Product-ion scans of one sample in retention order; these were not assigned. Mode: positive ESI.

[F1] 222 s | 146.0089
mz, Rel. Int.
95.010, 100
116.888, 36
123.966, 36
134.919, 42

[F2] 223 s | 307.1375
mz, Rel. Int.
74.931, 18
91.055, 13
103.055, 12
105.046, 11
131.051, 18
141.074, 7
149.023, 15
160.056, 10
161.027, 23
161.054, 7
167.035, 10
203.070, 100
289.129, 7
307.135, 41

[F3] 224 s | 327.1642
mz, Rel. Int.
91.054, 100
92.057, 16
105.070, 56
123.047, 13
135.046, 19
149.024, 22
151.038, 13
166.077, 15
203.068, 12
209.097, 18
237.091, 28
255.100, 15
309.147, 12
327.160, 74

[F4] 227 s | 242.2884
mz, Rel. Int.
71.085, 6
84.958, 25
111.080, 6
120.981, 11
122.982, 7
163.987, 5
164.966, 6
166.973, 6
181.976, 7
181.995, 9
182.941, 4
184.981, 4
210.065, 4
242.286, 100

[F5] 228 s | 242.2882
mz, Rel. Int.
84.960, 12
85.950, 4
91.054, 6
124.985, 8
138.993, 9
141.069, 5
163.979, 13
164.971, 6
180.984, 5
181.995, 7
182.981, 12
199.992, 8
237.034, 5
242.285, 100

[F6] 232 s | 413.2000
mz, Rel. Int.
119.085, 6
127.019, 4
143.086, 4
157.104, 22
167.081, 3
171.111, 3
185.130, 7
231.072, 4
253.128, 16
271.093, 4
283.163, 4
353.176, 100
354.177, 5
413.198, 6

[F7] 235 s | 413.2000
mz, Rel. Int.
142.079, 6
157.102, 20
158.106, 3
185.133, 6
231.140, 3
253.121, 27
254.125, 5
353.174, 100
354.178, 19
413.196, 5

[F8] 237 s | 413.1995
mz, Rel. Int.
105.067, 6
119.087, 12
129.071, 11
130.079, 7
142.076, 10
152.932, 8
157.102, 25
185.134, 11
253.120, 45
353.171, 100
354.118, 6
354.178, 13
355.198, 8
413.195, 12

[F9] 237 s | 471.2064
mz, Rel. Int.
83.088, 9
156.093, 9
157.099, 8
161.057, 22
183.114, 19
185.134, 14
211.111, 15
251.105, 36
311.129, 43
351.158, 10
369.157, 8
411.112, 15
411.180, 100
412.181, 13

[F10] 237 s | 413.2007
mz, Rel. Int.
79.052, 9
115.958, 8
119.085, 17
129.070, 6
142.070, 11
155.049, 10
157.100, 27
158.102, 9
185.133, 8
194.870, 9
215.986, 8
219.197, 6
253.126, 14
353.174, 100

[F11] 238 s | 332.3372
mz, Rel. Int.
91.055, 100
92.057, 7
105.031, 7
154.069, 4
158.103, 8
162.009, 5
237.753, 4
240.227, 5
240.270, 40
241.278, 5
269.061, 3
330.377, 5

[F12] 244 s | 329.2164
mz, Rel. Int.
91.055, 44
105.044, 7
105.069, 29
106.071, 10
115.054, 12
116.060, 18
117.072, 62
129.070, 22
131.086, 100
142.075, 12
144.093, 8
145.103, 31
155.114, 9
329.218, 26

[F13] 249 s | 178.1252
mz, Rel. Int.
91.055, 100
119.047, 8
120.989, 8
126.043, 11
129.917, 6
131.118, 3
178.122, 16

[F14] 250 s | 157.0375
mz, Rel. Int.
77.987, 4
78.992, 4
79.021, 100
86.003, 11
95.010, 5
104.014, 10
115.965, 3

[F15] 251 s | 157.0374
mz, Rel. Int.
79.021, 100
82.006, 3
86.002, 3
95.008, 16
96.000, 6
116.005, 3

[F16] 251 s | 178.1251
mz, Rel. Int.
91.054, 100
92.046, 6
100.992, 5
119.050, 12
150.072, 9
172.969, 6
178.124, 34

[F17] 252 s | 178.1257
mz, Rel. Int.
80.992, 6
91.055, 100
92.059, 19
93.071, 4
105.045, 5
119.049, 4
178.125, 17

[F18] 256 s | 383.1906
mz, Rel. Int.
106.041, 15
107.047, 16
121.064, 23
135.046, 100
149.060, 91
151.078, 16
179.073, 60
181.088, 52
189.092, 17
191.110, 22
193.085, 37
205.089, 16
327.121, 58
383.190, 50

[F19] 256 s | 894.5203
mz, Rel. Int.
135.045, 23
161.063, 10
167.071, 49
179.071, 12
181.088, 17
191.105, 28
193.087, 16
235.133, 10
315.123, 12
327.123, 20
371.185, 14
383.187, 35
439.248, 100
440.256, 21

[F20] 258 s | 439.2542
mz, Rel. Int.
83.009, 24
133.062, 21
135.043, 53
137.062, 32
161.058, 26
167.069, 100
179.072, 43
181.088, 23
191.105, 48
193.091, 30
235.133, 55
315.120, 32
371.189, 24
383.175, 21

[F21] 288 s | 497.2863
mz, Rel. Int.
116.972, 5
123.940, 2
207.099, 2
216.150, 3
225.049, 2
281.747, 2
284.823, 3
294.761, 2
317.240, 2
327.189, 2
357.149, 3
441.216, 11
494.572, 2
497.282, 100

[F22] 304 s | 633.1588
mz, Rel. Int.
91.058, 1
225.045, 2
225.065, 1
227.045, 1
242.860, 1
285.008, 1
287.008, 2
301.062, 1
302.065, 2
357.068, 1
358.061, 1
381.302, 1
533.216, 1
633.154, 100

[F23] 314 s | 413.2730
mz, Rel. Int.
85.005, 5
107.084, 4
109.071, 6
119.087, 12
140.069, 5
157.101, 6
223.987, 4
246.158, 5
255.894, 5
301.147, 6
329.830, 6
330.021, 4
372.184, 8
413.268, 100

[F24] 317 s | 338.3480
mz, Rel. Int.
81.070, 35
93.070, 50
97.067, 60
97.103, 70
107.086, 60
114.088, 82
121.103, 37
135.113, 68
142.123, 66
149.130, 38
181.162, 47
198.187, 49
303.309, 100
321.315, 52

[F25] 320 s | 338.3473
mz, Rel. Int.
72.044, 15
84.080, 11
93.071, 26
95.086, 15
107.085, 13
123.116, 27
125.099, 15
128.106, 17
177.166, 17
184.177, 12
198.189, 22
303.307, 31
321.312, 29
338.345, 100

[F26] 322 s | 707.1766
mz, Rel. Int.
91.058, 1
169.052, 1
208.894, 1
224.064, 1
226.043, 1
229.027, 1
285.005, 1
286.012, 1
299.068, 2
301.057, 1
355.058, 1
371.157, 1
507.110, 1
707.173, 100

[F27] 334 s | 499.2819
mz, Rel. Int.
110.059, 3
148.931, 4
155.954, 2
160.988, 2
162.909, 2
189.165, 3
190.900, 4
226.951, 2
284.825, 2
285.822, 2
357.238, 3
442.263, 3
480.928, 4
499.278, 100

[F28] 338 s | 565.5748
mz, Rel. Int.
281.294, 17
282.280, 100
283.283, 16
299.310, 21
309.329, 14
310.311, 79
311.314, 14
327.340, 16
328.345, 4
565.570, 33

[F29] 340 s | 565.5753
mz, Rel. Int.
281.296, 15
282.280, 97
283.283, 16
299.307, 22
300.310, 5
309.329, 14
310.311, 100
311.316, 17
327.339, 19
565.570, 28

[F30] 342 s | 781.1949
mz, Rel. Int.
91.059, 3
167.053, 2
223.062, 2
225.058, 2
227.039, 2
301.057, 2
302.061, 3
356.076, 3
358.062, 1
363.034, 1
374.096, 2
430.078, 1
779.508, 3
781.192, 100

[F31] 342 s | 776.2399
mz, Rel. Int.
73.046, 26
91.057, 27
167.057, 20
223.062, 38
225.044, 60
285.010, 62
299.062, 100
300.063, 27
355.071, 99
356.070, 24
359.026, 44
371.103, 74
429.095, 37
445.123, 18

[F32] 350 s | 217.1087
mz, Rel. Int.
80.948, 100
94.901, 55
94.944, 89
135.930, 72
168.952, 78
189.127, 87

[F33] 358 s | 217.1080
mz, Rel. Int.
80.949, 9
84.080, 9
94.899, 4
135.927, 15
151.941, 5
153.934, 13
164.085, 12
217.106, 100

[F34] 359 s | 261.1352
mz, Rel. Int.
106.036, 23
122.062, 35
133.070, 45
164.103, 35
170.996, 100
188.035, 28
194.011, 37
210.882, 32
220.169, 23
220.804, 28
226.138, 34
228.895, 26
230.884, 32
256.891, 22

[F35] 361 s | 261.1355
mz, Rel. Int.
95.050, 6
107.054, 4
115.963, 7
121.067, 3
133.068, 8
159.080, 3
170.986, 6
172.995, 5
180.985, 6
189.089, 3
194.019, 6
220.142, 21
228.898, 10
261.133, 100

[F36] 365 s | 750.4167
mz, Rel. Int.
387.204, 3
653.314, 3
693.352, 12
695.352, 6
709.384, 100
710.389, 34
711.388, 26

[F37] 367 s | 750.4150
mz, Rel. Int.
693.358, 14
694.355, 7
695.347, 4
709.386, 100
710.387, 35
711.387, 26

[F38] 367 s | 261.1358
mz, Rel. Int.
93.958, 39
116.958, 31
122.070, 38
132.984, 30
133.072, 30
155.060, 39
161.094, 36
170.997, 100
179.109, 52
190.988, 65
194.021, 31
228.896, 37
246.907, 29
251.915, 57

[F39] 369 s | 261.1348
mz, Rel. Int.
74.939, 28
107.045, 26
145.049, 46
161.098, 54
164.075, 30
164.108, 54
171.000, 100
174.057, 29
181.992, 35
186.056, 52
192.890, 41
194.006, 34
228.060, 39
238.883, 47

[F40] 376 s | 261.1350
mz, Rel. Int.
92.947, 10
107.962, 5
116.970, 5
121.060, 7
126.916, 5
128.066, 9
164.105, 7
170.997, 17
194.013, 7
228.896, 5
238.874, 6
246.906, 10
251.906, 4
261.131, 100

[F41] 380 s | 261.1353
mz, Rel. Int.
94.943, 4
109.076, 5
117.984, 4
119.059, 4
133.975, 7
155.089, 4
170.995, 20
171.100, 4
175.113, 4
179.107, 4
189.090, 4
199.082, 4
229.904, 5
261.132, 100

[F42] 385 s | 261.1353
mz, Rel. Int.
92.948, 6
106.924, 5
110.059, 5
128.059, 5
132.057, 4
152.986, 10
161.101, 9
165.096, 5
170.999, 14
189.088, 6
206.121, 4
228.062, 7
228.897, 15
261.132, 100

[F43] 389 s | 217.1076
mz, Rel. Int.
70.065, 5
80.947, 17
93.070, 6
94.898, 7
118.968, 8
132.085, 7
135.064, 3
153.937, 13
184.978, 7
217.106, 100

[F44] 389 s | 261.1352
mz, Rel. Int.
74.936, 9
91.056, 5
105.066, 9
121.069, 5
170.968, 7
170.994, 16
172.957, 5
180.947, 5
190.995, 5
192.865, 5
194.011, 13
228.894, 6
233.899, 6
261.132, 100

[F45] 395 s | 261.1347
mz, Rel. Int.
95.048, 5
109.070, 4
115.058, 4
116.971, 5
119.085, 7
145.065, 5
146.075, 7
170.993, 13
175.997, 7
179.112, 5
194.015, 6
204.003, 4
212.021, 5
261.132, 100

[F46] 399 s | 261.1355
mz, Rel. Int.
74.942, 4
119.084, 7
128.061, 8
133.065, 4
144.085, 5
146.070, 8
147.079, 4
162.105, 5
170.994, 12
194.019, 5
228.895, 5
238.880, 5
256.891, 4
261.133, 100

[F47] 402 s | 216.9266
mz, Rel. Int.
80.947, 100
82.941, 30
90.974, 26
126.973, 91
130.034, 81
130.912, 28
152.953, 40
159.067, 39

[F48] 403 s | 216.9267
mz, Rel. Int.
80.947, 94
94.899, 21
116.975, 17
135.928, 100
148.930, 40
153.937, 27

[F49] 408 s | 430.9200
mz, Rel. Int.
80.947, 10
90.976, 71
108.986, 8
117.076, 10
158.967, 93
161.020, 6
187.083, 10
195.176, 12
206.986, 9
226.952, 100
295.087, 7
367.236, 13
384.883, 7
403.197, 13

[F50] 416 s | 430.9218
mz, Rel. Int.
90.977, 55
119.085, 12
135.077, 6
157.992, 6
158.964, 100
161.026, 5
184.902, 6
184.981, 5
226.927, 16
226.954, 48
295.094, 5
341.165, 9
367.026, 5
402.147, 7

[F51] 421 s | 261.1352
mz, Rel. Int.
119.085, 3
121.068, 4
128.063, 3
133.972, 4
152.976, 4
162.978, 3
170.997, 15
171.994, 2
180.986, 4
184.035, 3
189.092, 3
192.144, 3
228.898, 7
261.132, 100

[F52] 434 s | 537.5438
mz, Rel. Int.
281.296, 13
282.280, 100
283.284, 15
299.306, 18
300.312, 3
537.540, 12

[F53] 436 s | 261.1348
mz, Rel. Int.
74.937, 6
105.044, 5
110.962, 4
161.097, 4
170.993, 7
173.103, 4
189.003, 7
194.012, 10
206.112, 5
220.879, 10
228.898, 7
233.904, 7
245.157, 5
261.134, 100

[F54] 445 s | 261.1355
mz, Rel. Int.
115.964, 3
119.086, 8
133.068, 3
136.092, 4
142.078, 3
147.080, 3
149.058, 4
152.984, 4
162.979, 4
164.112, 3
170.996, 10
203.101, 4
238.887, 4
261.133, 100

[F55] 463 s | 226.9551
mz, Rel. Int.
80.949, 6
81.069, 11
90.976, 100
91.034, 3
111.056, 7
118.963, 17
119.978, 7
158.966, 77
163.877, 3
174.104, 7

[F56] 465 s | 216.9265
mz, Rel. Int.
80.947, 100
150.112, 22
158.071, 27
160.954, 20

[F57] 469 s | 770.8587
mz, Rel. Int.
90.977, 34
158.965, 45
226.952, 100
294.939, 5
362.928, 41
430.916, 40
431.921, 3
498.904, 10
566.895, 6

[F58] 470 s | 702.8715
mz, Rel. Int.
90.977, 41
158.966, 43
226.953, 100
294.935, 5
362.928, 28
430.915, 21
498.900, 4

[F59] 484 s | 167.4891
mz, Rel. Int.
72.935, 17
78.995, 23
79.020, 19
90.948, 36
97.007, 35
100.002, 24
101.999, 26
123.994, 31
134.919, 31
134.956, 100
138.993, 19
150.953, 19
152.969, 53
157.013, 19

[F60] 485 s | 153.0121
mz, Rel. Int.
78.997, 33
79.018, 32
87.905, 30
90.947, 82
97.007, 100
101.013, 34
104.998, 21
108.957, 26
118.020, 22
123.012, 30
138.999, 27
140.982, 49
141.985, 22
150.956, 28

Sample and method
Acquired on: Maxis II HD Bruker q-TOF
Study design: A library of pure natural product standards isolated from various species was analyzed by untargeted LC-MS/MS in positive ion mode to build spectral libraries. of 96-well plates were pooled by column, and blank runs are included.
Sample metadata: run type: standard
Study: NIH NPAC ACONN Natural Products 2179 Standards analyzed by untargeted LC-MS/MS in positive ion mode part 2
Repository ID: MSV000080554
